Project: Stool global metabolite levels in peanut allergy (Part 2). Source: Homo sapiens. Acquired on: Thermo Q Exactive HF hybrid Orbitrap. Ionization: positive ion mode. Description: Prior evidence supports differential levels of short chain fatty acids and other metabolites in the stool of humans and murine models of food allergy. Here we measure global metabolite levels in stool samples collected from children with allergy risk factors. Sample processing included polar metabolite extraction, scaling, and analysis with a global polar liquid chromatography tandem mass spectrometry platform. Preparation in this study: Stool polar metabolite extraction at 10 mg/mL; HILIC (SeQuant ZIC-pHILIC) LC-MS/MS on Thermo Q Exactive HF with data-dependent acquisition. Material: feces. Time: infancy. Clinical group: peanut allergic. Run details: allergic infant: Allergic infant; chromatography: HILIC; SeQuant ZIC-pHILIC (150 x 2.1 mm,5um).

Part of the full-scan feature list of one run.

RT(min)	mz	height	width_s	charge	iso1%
6.03	295.1135	5.9e5	23	-	-
6.03	190.0503	4.3e5	15	-	-
6.03	128.0710	3.5e5	68	-	-
6.03	165.0761	3.5e5	34	-	-
6.03	109.0289	3.2e5	10	-	-
6.03	386.1906	2.7e5	28	-	-
6.03	253.1291	2.7e5	24	-	-
6.03	138.0554	2.3e5	14	-	-
6.03	276.1431	2.2e5	14	-	-
6.03	245.1332	2.0e5	8	-	-
6.03	152.1284	1.8e5	10	-	-
6.03	121.0288	1.7e5	24	-	-
6.03	294.1801	1.6e5	10	-	-
6.03	160.0609	1.4e5	10	-	-
6.03	220.0822	1.4e5	18	-	-
6.03	439.1804	1.4e5	20	-	-
6.06	154.0503	4.9e5	24	-	-
6.06	295.1162	4.4e5	24	-	-
6.06	234.0974	3.3e5	21	-	-
6.06	134.0273	2.9e5	16	-	-
6.06	305.1250	2.6e5	10	-	-
6.06	572.0211	2.3e5	11	-	-
6.06	210.1322	1.8e5	29	-	-
6.06	195.6354	1.7e5	29	-	-
6.06	256.1186	1.6e5	21	-	-
6.06	267.1337	1.5e5	33	-	-
6.06	178.0536	1.4e5	14	-	-
6.09	244.0976	4.2e5	23	-	-
6.09	101.0796	4.1e5	26	-	-
6.09	132.0660	2.6e5	10	-	-
6.12	268.1047	9.6e5	23	1	15
6.12	142.0867	4.6e5	26	-	-
6.12	224.1396	2.8e5	45	-	-
6.12	229.0644	1.7e5	28	-	-
6.12	254.1222	1.5e5	12	-	-
6.15	220.1768	6.2e5	8	-	-
6.15	226.1290	5.3e5	33	-	-
6.15	220.0577	4.2e5	7	-	-
6.15	382.1953	3.3e5	21	-	-
6.15	231.0839	3.2e5	18	-	-
6.15	254.1596	2.8e5	10	2	41
6.15	300.1566	2.4e5	21	-	-
6.15	483.2118	2.1e5	16	-	-
6.15	310.1510	1.8e5	35	-	-
6.15	415.2213	1.7e5	26	-	-
6.15	507.3115	1.6e5	15	-	-
6.15	311.0750	1.6e5	11	-	-
6.15	257.1872	1.5e5	11	-	-
6.17	172.0971	1.0e6	33	-	-
6.17	375.1775	5.6e5	34	-	-
6.17	180.0883	5.4e5	19	-	-
6.17	311.0725	1.9e5	13	-	-
6.17	148.0430	1.5e5	10	-	-
6.20	375.1742	5.9e5	41	-	-
6.20	99.0560	3.5e5	17	-	-
6.20	229.1551	3.4e5	10	-	-
6.20	300.1548	2.6e5	41	-	-
6.20	134.0276	2.5e5	10	-	-
6.20	253.1302	2.3e5	17	-	-
6.20	191.1030	2.2e5	10	-	-
6.20	236.1846	1.9e5	10	-	-
6.20	232.1188	1.8e5	36	-	-
6.20	184.1185	1.8e5	11	-	-
6.20	480.2801	1.7e5	23	-	-
6.20	243.1341	1.7e5	13	-	-
6.20	144.0772	1.7e5	8	-	-
6.20	275.1121	1.6e5	20	-	-
6.20	267.1351	1.5e5	13	-	-
6.22	479.2810	6.5e5	21	1	28
6.22	244.0965	4.5e5	21	-	-
6.22	266.1591	4.4e5	21	2	52
6.22	232.1059	2.6e5	28	-	-
6.22	266.1494	2.6e5	24	-	-
6.22	305.1249	2.4e5	15	-	-
6.22	271.0802	2.1e5	26	-	-
6.22	198.1131	1.6e5	12	-	-
6.22	234.0763	1.6e5	18	-	-
6.25	220.0597	8.2e5	20	-	-
6.25	249.1163	8.1e5	25	-	-
6.25	180.0659	6.4e5	24	-	-
6.25	329.1410	4.3e5	33	-	-
6.25	230.0382	3.7e5	16	-	-
6.25	267.0490	3.4e5	25	-	-
6.25	254.1581	3.4e5	36	-	-
6.25	243.1039	2.9e5	20	-	-
6.25	236.0911	2.8e5	21	-	-
6.25	204.1235	2.7e5	29	-	-
6.25	229.0978	2.6e5	18	-	-
6.25	209.0923	2.4e5	32	-	-
6.25	227.1387	2.3e5	8	-	-
6.25	483.2058	2.0e5	16	-	-
6.25	285.1817	1.9e5	17	-	-
6.25	238.1068	1.7e5	21	-	-
6.25	346.0897	1.6e5	24	-	-
6.25	360.1631	1.5e5	30	-	-
6.28	144.0660	9.1e5	25	-	-
6.28	157.0612	8.2e5	17	-	-
6.28	479.2764	6.8e5	34	1	27
6.28	496.1935	6.4e5	30	1	28
6.28	230.0399	3.6e5	23	-	-
6.28	457.2343	3.2e5	42	-	-
6.28	267.0509	2.8e5	18	-	-
6.28	226.1077	2.8e5	23	-	-
6.28	310.1286	2.7e5	16	-	-
6.28	213.0987	2.3e5	71	-	-
6.28	287.1227	2.2e5	35	-	-
6.28	310.1481	2.1e5	33	-	-
6.28	229.1553	2.0e5	17	-	-
6.28	139.0506	1.8e5	16	-	-
6.28	126.0554	1.6e5	20	-	-
6.28	223.1078	1.5e5	13	-	-
6.31	468.1935	9.0e5	26	1	21
6.31	529.2934	7.2e5	26	1	32
6.31	167.0918	6.0e5	18	-	-
6.31	135.1019	3.8e5	27	-	-
6.31	236.0923	3.6e5	30	-	-
6.31	230.1665	3.6e5	23	-	-
6.31	305.1256	2.3e5	10	-	-
6.31	203.1110	1.8e5	12	-	-
6.31	200.1035	1.6e5	7	-	-
6.31	351.1760	1.4e5	18	-	-
6.34	220.1779	8.6e5	21	1	6
6.34	184.0972	3.1e5	38	-	-
6.34	269.1141	2.5e5	40	-	-
6.34	266.1480	2.3e5	18	-	-
6.34	98.0605	2.1e5	18	-	-
6.34	285.1796	2.0e5	12	-	-
6.34	519.2690	1.9e5	22	-	-
6.34	354.2872	1.7e5	7	-	-
6.34	384.1748	1.6e5	28	-	-
6.36	174.0765	1.1e6	23	-	-
6.36	434.2419	1.1e6	22	-	-
6.36	185.1289	6.0e5	21	-	-
6.36	474.2111	5.8e5	31	1	38
6.36	186.1129	5.4e5	28	-	-
6.36	162.1128	4.9e5	23	-	-
6.36	489.2037	4.7e5	20	-	-
6.36	447.2144	3.9e5	28	-	-
6.36	204.1235	3.7e5	17	-	-
6.36	355.1741	3.6e5	13	-	-
6.36	334.1869	3.5e5	23	-	-
6.36	299.1225	3.4e5	27	1	14
6.36	90.0558	3.3e5	20	-	-
6.36	159.0850	3.2e5	41	-	-
6.36	295.1568	2.9e5	38	-	-
6.36	457.2391	2.8e5	26	1	40
6.36	269.1122	2.7e5	37	-	-
6.36	461.2087	2.6e5	8	-	-
6.36	156.0659	2.6e5	18	-	-
6.36	383.1695	2.5e5	15	-	-
6.36	276.1445	2.0e5	12	-	-
6.36	219.3436	1.9e5	15	-	-
6.36	162.0764	1.8e5	35	-	-
6.36	226.1077	1.8e5	10	-	-
6.36	220.8969	1.5e5	18	-	-
6.36	198.0755	1.5e5	10	-	-
6.36	251.1140	1.4e5	18	-	-
6.39	289.1748	8.1e5	13	-	-
6.39	260.1597	6.9e5	18	-	-
6.39	474.2063	6.2e5	37	1	35
6.39	496.1879	6.2e5	30	-	-
6.39	489.2086	4.9e5	20	-	-
6.39	176.0711	4.8e5	20	-	-
6.39	355.1709	4.7e5	10	-	-
6.39	132.1021	4.2e5	12	-	-
6.39	231.1123	4.2e5	25	-	-
6.39	253.1502	4.1e5	40	2	34
6.39	299.1250	3.9e5	18	1	12
6.39	272.1228	3.8e5	23	-	-
6.39	272.1251	3.7e5	23	-	-
6.39	247.1297	3.5e5	8	-	-
6.39	184.0975	3.4e5	18	-	-
6.39	136.0903	3.0e5	20	-	-
6.39	260.1137	2.8e5	49	-	-
6.39	383.1650	2.7e5	13	-	-
6.39	140.0709	2.5e5	7	-	-
6.39	90.0554	2.5e5	32	-	-
6.39	461.2131	2.1e5	15	-	-
6.39	195.6363	2.1e5	12	-	-
6.39	310.1300	1.8e5	10	-	-
6.39	173.0924	1.8e5	38	-	-
6.39	227.1387	1.7e5	10	-	-
6.39	519.2643	1.6e5	15	-	-
6.39	216.1425	1.6e5	8	-	-
6.39	542.3338	1.5e5	7	-	-
6.42	136.0330	3.9e5	10	-	-
6.42	271.0970	3.0e5	30	-	-
6.42	230.1644	2.7e5	33	-	-
6.42	302.1584	2.5e5	22	-	-
6.42	292.1166	1.8e5	12	-	-
6.42	241.1189	1.8e5	15	-	-
6.42	225.1236	1.8e5	15	-	-
6.42	195.0848	1.7e5	27	-	-
6.42	286.1382	1.6e5	12	-	-
6.42	601.0378	1.5e5	10	-	-
6.42	349.1590	1.5e5	34	-	-
6.42	285.1347	1.5e5	17	-	-
6.45	234.0972	6.5e5	17	-	-
6.45	208.0608	4.7e5	17	-	-
6.45	334.1845	3.8e5	20	-	-
6.45	469.2016	1.6e5	21	-	-
6.45	246.1438	1.5e5	27	-	-
6.45	285.1321	1.5e5	15	-	-
6.47	219.1345	6.7e5	43	-	-
6.47	137.0592	5.8e5	18	-	-
6.47	234.0977	5.6e5	15	1	17
6.47	260.1614	5.2e5	10	-	-
6.47	146.0605	4.9e5	13	-	-
6.47	362.1554	4.6e5	13	-	-
6.47	287.1652	3.9e5	27	2	46
6.47	130.0867	3.7e5	15	-	-
6.47	253.1516	3.2e5	29	-	-
6.47	267.1218	2.3e5	18	-	-
6.47	273.0977	2.1e5	19	-	-
6.47	352.1592	2.1e5	22	-	-
6.47	218.0925	1.8e5	17	-	-
6.47	228.0844	1.8e5	20	-	-
6.47	273.1444	1.4e5	17	-	-
6.47	237.0867	1.4e5	27	-	-
6.50	180.1023	1.0e6	24	1	13
6.50	329.1439	4.7e5	30	-	-
6.50	287.1618	4.0e5	19	2	45
6.50	136.0336	3.4e5	17	-	-
6.50	302.1611	2.7e5	18	-	-
6.50	144.9825	2.6e5	55	-	-
6.50	136.0914	2.5e5	13	-	-
6.50	113.0602	2.4e5	20	-	-
6.50	125.0712	2.0e5	29	-	-
6.50	237.0879	2.0e5	13	-	-
6.50	278.1245	1.9e5	29	-	-
6.50	229.1094	1.8e5	20	-	-
6.50	98.0604	1.6e5	10	-	-
6.53	131.0707	6.1e5	17	-	-
6.53	264.0970	5.5e5	24	1	17
6.53	164.0923	5.0e5	17	-	-
6.53	260.0907	2.5e5	20	-	-
6.53	146.0896	2.1e5	17	-	-
6.53	283.0859	2.0e5	15	-	-
6.53	255.1445	2.0e5	20	-	-
6.53	113.0603	1.9e5	15	-	-
6.53	241.1185	1.8e5	10	-	-
6.53	602.3553	1.6e5	29	-	-
6.56	408.1093	6.7e5	20	1	25
6.56	168.1022	6.3e5	15	-	-
6.56	81.0705	6.2e5	22	-	-
6.56	132.1023	5.7e5	10	-	-
6.56	171.1495	3.6e5	30	-	-
6.56	332.0935	3.3e5	20	-	-
6.56	110.0605	3.0e5	12	-	-
6.56	171.1179	2.8e5	12	-	-
6.56	376.1771	2.4e5	27	-	-
6.56	172.0736	2.1e5	14	-	-
6.56	267.1238	1.8e5	20	-	-
6.56	149.0814	1.8e5	14	-	-
6.56	239.1128	1.7e5	32	-	-
6.56	183.0770	1.6e5	7	-	-
6.56	275.0762	1.6e5	14	-	-
6.56	246.0875	1.5e5	15	-	-
6.59	253.0923	8.0e5	19	-	-
6.59	253.0938	6.5e5	20	-	-
6.59	264.0988	6.4e5	19	1	14
6.59	132.0660	5.7e5	40	-	-
6.59	217.1223	4.6e5	14	-	-
6.59	254.1592	4.3e5	22	-	-
6.59	200.0557	3.3e5	20	-	-
6.59	211.0716	2.9e5	24	-	-
6.59	168.0657	2.3e5	17	-	-
6.59	207.1060	2.1e5	29	-	-
6.59	218.0931	1.9e5	12	-	-
6.59	248.1484	1.7e5	14	-	-
6.59	255.1463	1.7e5	17	-	-
6.59	214.1083	1.7e5	27	-	-
6.59	84.0446	1.5e5	19	-	-
6.59	271.0825	1.5e5	15	-	-
6.61	290.1243	1.1e6	12	1	18
6.61	408.1134	4.6e5	25	-	-
6.61	174.1127	4.5e5	14	-	-
6.61	130.0867	2.7e5	8	-	-
6.61	198.0765	1.8e5	42	-	-
6.61	349.1621	1.6e5	32	-	-
6.61	275.0736	1.5e5	17	-	-
6.61	260.0929	1.5e5	9	-	-
6.61	300.1569	1.5e5	10	-	-
6.61	256.1170	1.4e5	25	-	-
6.61	448.2280	1.4e5	44	-	-
6.64	200.0921	9.9e5	24	1	10
6.64	442.1882	6.9e5	27	-	-
6.64	159.0768	6.2e5	19	-	-
6.64	140.0710	5.3e5	19	-	-
6.64	166.0335	5.0e5	12	-	-
6.64	147.0655	4.3e5	20	-	-
6.64	421.2344	3.7e5	30	1	29
6.64	331.1389	3.4e5	15	-	-
6.64	344.2051	3.3e5	32	-	-
6.64	296.1115	2.5e5	19	-	-
6.64	152.0710	2.3e5	24	-	-
6.64	505.2536	2.2e5	32	1	39
6.64	204.1238	2.0e5	7	-	-
6.64	244.1179	2.0e5	22	-	-
6.64	232.1186	1.9e5	9	-	-
6.64	376.1812	1.9e5	15	-	-
6.64	211.0719	1.7e5	27	-	-
6.64	192.0869	1.4e5	35	-	-
6.67	435.2544	6.5e5	15	-	-
6.67	392.1658	5.8e5	20	1	17
6.67	331.1359	4.7e5	14	-	-
6.67	344.2083	3.1e5	29	-	-
6.67	241.0892	2.9e5	17	-	-
6.67	246.0980	2.8e5	19	-	-
6.67	171.1496	2.5e5	58	-	-
6.67	128.0712	2.4e5	15	-	-
6.67	188.0548	2.0e5	17	-	-
6.67	254.1229	1.8e5	72	-	-
6.67	254.1245	1.5e5	32	-	-
6.67	354.2831	1.4e5	82	-	-
6.67	244.0808	1.4e5	10	-	-
6.70	392.1693	4.2e5	18	1	24
6.70	264.1102	3.3e5	27	-	-
6.70	110.0607	3.2e5	7	-	-
6.70	171.1164	2.9e5	18	-	-
6.70	172.0741	2.7e5	10	-	-
6.70	270.1328	2.3e5	18	-	-
6.70	246.0964	1.9e5	25	-	-
6.70	129.0663	1.4e5	18	-	-
6.73	275.1604	8.8e5	13	1	14
6.73	114.0667	6.5e5	17	-	-
6.73	215.1030	4.7e5	22	-	-
6.73	166.1109	4.4e5	18	-	-
6.73	171.1130	3.8e5	40	-	-
6.73	296.1142	3.1e5	30	-	-
6.73	174.0224	2.5e5	17	-	-
6.73	151.1235	2.4e5	8	-	-
6.73	270.1346	2.4e5	15	-	-
6.73	161.0926	2.3e5	20	-	-
6.73	193.0976	2.2e5	19	-	-
6.73	194.0849	2.0e5	13	-	-
6.73	346.6642	1.6e5	22	2	51
6.73	252.0856	1.5e5	30	-	-
6.76	213.0912	6.1e5	14	-	-
6.76	264.1081	3.6e5	29	-	-
6.76	421.2389	3.0e5	25	-	-
6.76	475.2460	3.0e5	49	-	-
6.76	185.1110	2.8e5	20	-	-
6.76	505.2483	2.4e5	29	1	36
6.76	178.1078	2.2e5	28	-	-
6.76	312.1128	2.2e5	20	-	-
6.76	231.1138	2.1e5	13	-	-
6.76	128.0793	2.1e5	5	-	-
6.76	391.1451	2.0e5	13	-	-
6.76	256.1191	1.6e5	15	-	-
6.76	268.1193	1.6e5	12	-	-
6.76	391.1495	1.5e5	10	-	-
6.78	305.1148	2.1e5	11	-	-
6.78	225.0768	1.7e5	15	-	-
6.78	236.1834	1.6e5	70	-	-
6.78	236.0910	1.5e5	20	-	-
6.81	192.1056	8.6e5	15	-	-
6.81	462.2106	5.2e5	23	1	22
6.81	253.1401	4.0e5	28	2	43
6.81	168.0658	3.6e5	23	-	-
6.81	166.0348	3.1e5	20	-	-
6.81	114.0554	2.4e5	42	-	-
6.81	484.1931	1.7e5	11	-	-
6.81	252.0882	1.7e5	13	-	-
6.81	95.0609	1.6e5	32	-	-
6.81	288.1584	1.5e5	27	-	-
6.84	138.0553	1.0e6	17	-	-
6.84	258.0956	5.7e5	20	-	-
6.84	462.2061	4.4e5	25	-	-
6.84	251.1397	4.1e5	20	-	-
6.84	253.1428	2.6e5	25	-	-
6.84	263.1227	2.5e5	30	-	-
6.84	233.1128	1.9e5	25	-	-
6.84	266.1223	1.6e5	20	-	-
6.84	126.0554	1.6e5	32	-	-
6.84	402.1852	1.5e5	32	-	-
6.84	96.0451	1.5e5	20	-	-
6.84	140.0711	1.4e5	10	-	-
6.87	168.0951	5.8e5	8	-	-
6.87	324.1566	4.3e5	30	-	-
6.87	177.0663	3.0e5	23	-	-
6.87	263.1248	3.0e5	30	-	-
6.87	244.1187	2.4e5	17	-	-
6.87	300.3390	2.0e5	5	-	-
6.87	243.6297	2.0e5	11	-	-
6.87	216.1150	1.9e5	11	-	-
6.89	244.1295	1.0e6	47	-	-
6.89	229.1187	8.7e5	15	-	-
6.89	182.6281	5.8e5	17	2	27
6.89	232.1179	4.7e5	22	-	-
6.89	281.1144	3.5e5	20	-	-
6.89	314.1246	3.1e5	25	1	28
6.89	208.0642	2.7e5	18	-	-
6.89	520.2487	2.6e5	35	1	35
6.89	256.1390	2.3e5	18	-	-
6.89	208.1181	2.0e5	18	-	-
6.89	329.1522	2.0e5	45	-	-
6.89	233.1141	1.8e5	20	-	-
6.89	199.1078	1.7e5	22	-	-
6.89	484.1875	1.6e5	22	-	-
